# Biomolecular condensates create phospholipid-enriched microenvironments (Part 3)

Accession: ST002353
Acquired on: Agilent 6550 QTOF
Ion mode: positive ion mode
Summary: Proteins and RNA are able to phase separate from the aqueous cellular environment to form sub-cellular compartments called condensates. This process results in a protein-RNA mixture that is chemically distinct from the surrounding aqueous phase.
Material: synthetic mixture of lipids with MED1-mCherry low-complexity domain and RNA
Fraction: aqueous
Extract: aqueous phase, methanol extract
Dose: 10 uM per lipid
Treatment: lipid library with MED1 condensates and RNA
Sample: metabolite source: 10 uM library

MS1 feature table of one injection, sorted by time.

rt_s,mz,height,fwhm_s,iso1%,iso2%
1093,173.080,3.3e3,9,-,-
1093,355.258,2.7e3,13,-,-
1094,261.111,9.5e3,145,-,-
1094,349.234,3.2e3,112,-,-
1094,709.114,3.2e3,111,-,-
1094,280.930,2.5e3,16,-,-
1094,183.138,2.2e3,11,-,-
1095,316.185,4.1e3,5,-,-
1095,141.064,2.0e3,8,-,-
1095,375.287,1.7e3,4,-,-
1096,307.191,4.7e3,47,-,-
1096,323.218,4.4e3,121,-,-
1096,249.147,4.4e3,117,-,-
1096,302.147,4.2e3,88,-,-
1096,276.159,2.6e3,23,-,-
1096,183.102,2.6e3,11,-,-
1096,182.080,2.6e3,64,-,-
1096,429.325,2.3e3,7,-,-
1096,372.306,2.2e3,12,-,-
1097,314.901,3.0e3,32,-,-
1097,207.136,2.9e3,38,-,-
1097,249.110,2.7e3,28,-,-
1097,219.139,2.5e3,15,-,-
1097,349.018,2.5e3,23,-,-
1097,391.315,2.5e3,9,-,-
1097,616.986,2.4e3,19,-,-
1098,554.991,4.0e3,109,-,-
1098,374.063,3.8e3,94,-,-
1098,247.092,2.7e3,20,-,-
1098,308.227,2.5e3,7,-,-
1098,520.832,2.1e3,16,-,-
1099,717.080,2.2e4,126,-,-
1099,232.952,9.7e3,103,-,-
1099,281.137,5.5e3,114,-,-
1099,255.122,3.1e3,81,-,-
1099,305.170,2.7e3,34,-,-
1099,638.967,2.3e3,12,-,-
1099,247.130,2.2e3,35,-,-
1099,274.273,2.2e3,8,-,-
1100,335.126,5.9e3,104,-,-
1100,285.217,5.5e3,9,-,-
1100,253.179,2.4e3,26,-,-
1100,239.200,2.1e3,8,-,-
1101,249.183,6.4e3,133,-,-
1101,394.300,2.8e3,106,-,-
1101,353.305,2.7e3,39,-,-
1101,357.237,2.2e3,15,-,-
1101,270.214,1.7e3,6,-,-
1102,427.314,2.6e3,22,-,-
1102,429.330,2.3e3,15,-,-
1102,401.213,2.0e3,6,-,-
1103,219.936,4.9e3,76,-,-
1103,365.264,3.4e3,109,-,-
1103,377.303,2.7e3,45,-,-
1103,257.075,2.5e3,17,-,-
1103,323.256,2.1e3,12,-,-
1104,281.173,5.4e3,125,-,-
1104,311.257,3.9e3,118,-,-
1104,636.942,3.8e3,104,-,-
1104,267.122,2.7e3,20,-,-
1104,190.108,2.0e3,9,-,-
1105,331.024,3.5e3,101,-,-
1105,244.193,2.8e3,34,-,-
1105,324.189,2.3e3,4,-,-
1105,361.022,2.2e3,19,-,-
1106,292.919,4.2e3,115,-,-
1106,257.183,3.0e3,22,-,-
1106,314.270,2.9e3,46,-,-
1106,379.282,2.3e3,14,-,-
1106,375.287,1.7e3,9,-,-
1107,718.083,5.6e3,120,-,-
1107,291.268,3.6e3,120,-,-
1107,300.248,3.1e3,13,-,-
1107,294.952,2.3e3,20,-,-
1107,400.253,2.2e3,33,-,-
1108,301.213,6.7e3,137,-,-
1108,299.233,6.3e3,10,-,-
1108,233.078,4.2e3,97,-,-
1108,211.095,3.6e3,105,-,-
1108,286.239,3.2e3,27,-,-
1108,341.308,3.1e3,17,-,-
1108,333.240,2.9e3,43,-,-
1108,344.209,2.6e3,13,-,-
1108,675.120,2.4e3,25,-,-
1109,441.369,3.3e3,58,-,-
1109,355.330,3.1e3,9,-,-
1109,342.301,3.0e3,33,-,-
1109,676.949,2.8e3,17,-,-
1109,243.166,2.6e3,9,-,-
1109,662.937,2.4e3,57,-,-
1109,363.321,2.4e3,4,-,-
1109,1053.134,2.2e3,46,-,-
1109,411.391,2.2e3,20,-,-
1109,192.104,2.2e3,14,-,-
1109,302.235,1.8e3,12,-,-
1110,352.081,6.3e3,117,-,-
1110,226.191,3.4e3,119,-,-
1110,365.094,2.9e3,91,-,-
1110,414.273,2.9e3,76,-,-
1110,287.236,2.8e3,27,-,-
